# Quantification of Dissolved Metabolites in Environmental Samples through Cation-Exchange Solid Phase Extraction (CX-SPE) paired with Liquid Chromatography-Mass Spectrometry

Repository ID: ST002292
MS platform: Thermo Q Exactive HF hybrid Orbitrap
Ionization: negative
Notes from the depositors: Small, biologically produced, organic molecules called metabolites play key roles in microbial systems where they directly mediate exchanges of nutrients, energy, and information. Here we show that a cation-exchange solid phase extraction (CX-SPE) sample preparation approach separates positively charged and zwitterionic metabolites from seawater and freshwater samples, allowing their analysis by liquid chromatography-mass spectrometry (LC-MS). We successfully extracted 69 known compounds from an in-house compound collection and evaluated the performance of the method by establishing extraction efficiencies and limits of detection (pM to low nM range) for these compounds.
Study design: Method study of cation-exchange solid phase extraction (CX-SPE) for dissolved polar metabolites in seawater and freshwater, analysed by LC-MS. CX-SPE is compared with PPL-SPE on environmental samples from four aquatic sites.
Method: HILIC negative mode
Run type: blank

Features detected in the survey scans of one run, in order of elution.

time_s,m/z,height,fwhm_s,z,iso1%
27,96.044,4.2e4,18,-,-
27,226.074,4.2e4,17,-,-
27,222.078,4.0e4,9,-,-
27,215.068,3.9e4,17,-,-
28,61.010,4.1e4,13,-,-
29,197.083,5.6e4,31,-,-
29,147.056,5.3e4,15,-,-
30,93.008,2.9e5,13,-,-
30,89.013,2.3e5,12,-,-
30,210.078,1.3e5,13,-,-
30,115.029,1.1e5,9,-,-
30,172.070,5.3e4,13,-,-
30,66.017,5.1e4,18,-,-
30,159.030,5.0e4,24,-,-
30,131.061,4.7e4,36,-,-
30,181.052,4.4e4,13,-,-
30,195.067,4.3e4,16,-,-
30,187.081,3.9e4,12,-,-
32,172.051,5.4e4,13,-,-
32,132.020,5.0e4,25,-,-
32,251.105,5.0e4,13,-,-
32,119.048,4.4e4,11,-,-
32,129.045,4.4e4,18,-,-
32,188.083,4.1e4,9,-,-
32,220.084,4.1e4,10,-,-
32,253.121,4.0e4,8,-,-
33,167.053,1.1e5,7,-,-
33,146.046,7.7e4,8,-,-
33,61.027,6.2e4,23,-,-
33,182.047,5.3e4,20,-,-
33,215.105,4.9e4,10,-,-
34,146.072,2.9e5,14,-,-
34,162.067,2.8e5,13,-,-
34,177.078,2.8e5,14,-,-
34,144.056,2.7e5,13,-,-
34,175.062,2.7e5,14,-,-
34,172.062,2.6e5,14,-,-
34,173.083,2.5e5,15,-,-
34,123.067,2.4e5,13,-,-
34,162.078,2.3e5,13,-,-
34,189.078,2.3e5,13,-,-
34,108.019,2.1e5,13,-,-
34,119.061,1.7e5,13,-,-
34,225.089,1.7e5,13,-,-
34,190.073,1.6e5,13,-,-
34,160.062,1.6e5,13,-,-
34,160.051,1.6e5,13,-,-
34,200.094,1.6e5,13,-,-
34,174.078,1.5e5,13,-,-
34,161.046,1.4e5,13,-,-
34,156.056,1.4e5,12,-,-
34,133.040,1.3e5,14,-,-
34,158.072,1.2e5,13,-,-
34,107.037,1.1e5,15,-,-
34,152.046,1.0e5,30,-,-
34,135.030,1.0e5,8,-,-
34,142.040,9.8e4,15,-,-
34,155.035,9.5e4,17,-,-
34,174.067,9.0e4,13,-,-
34,243.100,9.0e4,20,-,-
34,94.040,8.9e4,12,-,-
34,228.089,8.9e4,22,-,-
34,117.045,8.9e4,18,-,-
34,237.090,8.8e4,15,-,-
34,203.093,8.6e4,13,-,-
34,199.074,8.5e4,15,-,-
34,200.057,8.0e4,13,-,-
34,187.073,7.7e4,16,-,-
34,191.057,7.2e4,14,-,-
34,218.105,6.2e4,15,-,-
34,93.045,6.2e4,13,-,-
34,94.004,5.6e4,11,-,-
34,241.085,5.6e4,28,-,-
34,158.035,5.6e4,25,-,-
34,160.070,5.4e4,28,-,-
34,242.105,5.4e4,28,-,-
34,154.061,5.4e4,31,-,-
34,217.084,4.2e4,6,-,-
35,183.067,1.3e5,14,-,-
35,74.024,1.2e5,37,-,-
35,216.089,1.2e5,14,-,-
35,224.093,9.3e4,13,-,-
35,176.082,8.1e4,12,-,-
35,215.093,5.5e4,6,-,-
35,170.101,4.1e4,36,-,-
37,61.001,2.0e5,10,-,-
37,167.053,1.1e5,4,-,-
37,61.005,5.7e4,23,-,-
38,312.012,6.2e4,59,-,-
38,227.252,5.6e4,7,-,-
41,91.021,1.1e5,5,-,-
42,66.009,3.0e5,4,-,-
42,69.008,1.3e5,5,-,-
42,104.024,1.2e5,5,-,-
42,93.028,4.4e4,20,-,-
42,94.004,4.0e4,5,-,-
42,80.916,3.9e4,16,-,-
43,108.019,1.8e5,5,-,-
44,116.933,1.7e5,53,-,-
44,122.967,1.4e5,34,-,-
44,212.017,6.6e4,19,-,-
44,61.009,4.0e4,13,-,-
46,184.109,8.5e4,70,-,-
46,151.039,4.4e4,21,-,-
47,227.243,4.5e4,8,-,-
48,421.170,5.8e4,55,-,-
48,269.103,4.6e4,19,-,-
50,61.116,1.7e5,8,-,-
51,141.000,1.7e5,18,-,-
51,204.089,1.2e5,15,-,-
51,134.059,1.0e5,8,-,-
51,93.019,7.1e4,10,-,-
51,211.063,5.6e4,17,-,-
51,215.068,4.3e4,16,-,-
51,136.942,4.0e4,44,-,-
52,175.062,2.6e5,15,-,-
52,123.067,2.6e5,4,-,-
52,138.066,2.4e5,14,-,-
52,162.067,2.3e5,15,-,-
52,161.083,2.1e5,14,-,-
52,202.073,1.5e5,18,-,-
52,216.089,1.4e5,15,-,-
52,160.062,1.2e5,13,-,-
52,84.019,1.0e5,17,-,-
52,151.062,9.0e4,6,-,-
52,98.035,8.8e4,18,-,-
52,187.073,7.2e4,5,-,-
52,137.046,7.0e4,14,-,-
52,139.062,6.2e4,8,-,-
53,135.067,2.5e5,15,-,-
53,149.046,2.4e5,5,-,-
53,173.083,2.3e5,15,-,-
53,189.078,2.1e5,15,-,-
53,134.071,1.9e5,5,-,-
53,67.029,1.8e5,14,-,-
53,108.019,1.7e5,5,-,-
53,161.046,1.7e5,6,-,-
53,190.073,1.5e5,5,-,-
53,69.008,1.5e5,6,-,-
53,174.078,1.4e5,14,-,-
53,160.051,1.4e5,13,-,-
53,125.035,1.3e5,6,-,-
53,146.035,1.3e5,7,-,-
53,104.024,1.3e5,13,-,-
53,191.093,1.2e5,6,-,-
53,135.055,1.2e5,5,-,-
53,79.029,1.2e5,5,-,-
53,119.024,1.1e5,7,-,-
53,158.046,1.1e5,6,-,-
53,94.040,9.5e4,15,-,-
53,152.046,8.9e4,15,-,-
53,135.030,8.9e4,6,-,-
53,150.030,8.2e4,5,-,-
53,149.083,7.1e4,26,-,-
53,137.071,6.7e4,7,-,-
53,123.019,6.7e4,13,-,-
53,179.057,6.1e4,10,-,-
53,131.043,5.9e4,9,-,-
53,199.062,5.9e4,37,-,-
53,189.089,5.3e4,7,-,-
53,94.004,4.9e4,17,-,-
53,251.105,4.8e4,7,-,-
53,97.003,4.6e4,18,-,-
53,178.073,4.6e4,16,-,-
53,172.070,4.1e4,11,-,-
53,96.019,4.1e4,37,-,-
53,207.050,3.9e4,38,-,-
54,89.013,2.3e5,14,-,-
54,113.060,4.9e4,76,-,-
54,117.020,4.7e4,8,-,-
55,61.036,7.1e4,78,-,-
55,119.034,6.2e4,16,-,-
55,61.005,6.1e4,9,-,-
55,281.249,5.6e4,83,-,-
55,117.055,5.3e4,73,-,-
55,124.001,4.1e4,14,-,-
55,145.983,4.0e4,48,-,-
56,227.233,6.2e4,8,-,-
57,167.053,1.3e5,21,-,-
57,395.091,4.0e4,15,-,-
58,76.987,9.4e4,14,-,-
59,227.058,5.2e4,60,-,-
59,137.054,5.1e4,14,-,-
59,166.014,4.9e4,11,-,-
60,61.027,7.5e4,18,-,-
60,251.105,4.4e4,5,-,-
60,170.082,4.3e4,61,-,-
60,135.970,3.9e4,9,-,-
61,144.056,2.7e5,8,-,-
61,146.072,2.4e5,8,-,-
61,116.024,2.1e5,6,-,-
61,225.089,1.5e5,15,-,-
61,210.078,1.3e5,27,-,-
61,108.039,9.5e4,5,-,-
61,115.029,9.4e4,6,-,-
61,206.163,8.2e4,85,-,-
61,218.105,7.2e4,5,-,-
61,185.045,6.8e4,82,-,-
61,146.046,6.6e4,4,-,-
61,199.098,6.2e4,81,-,-
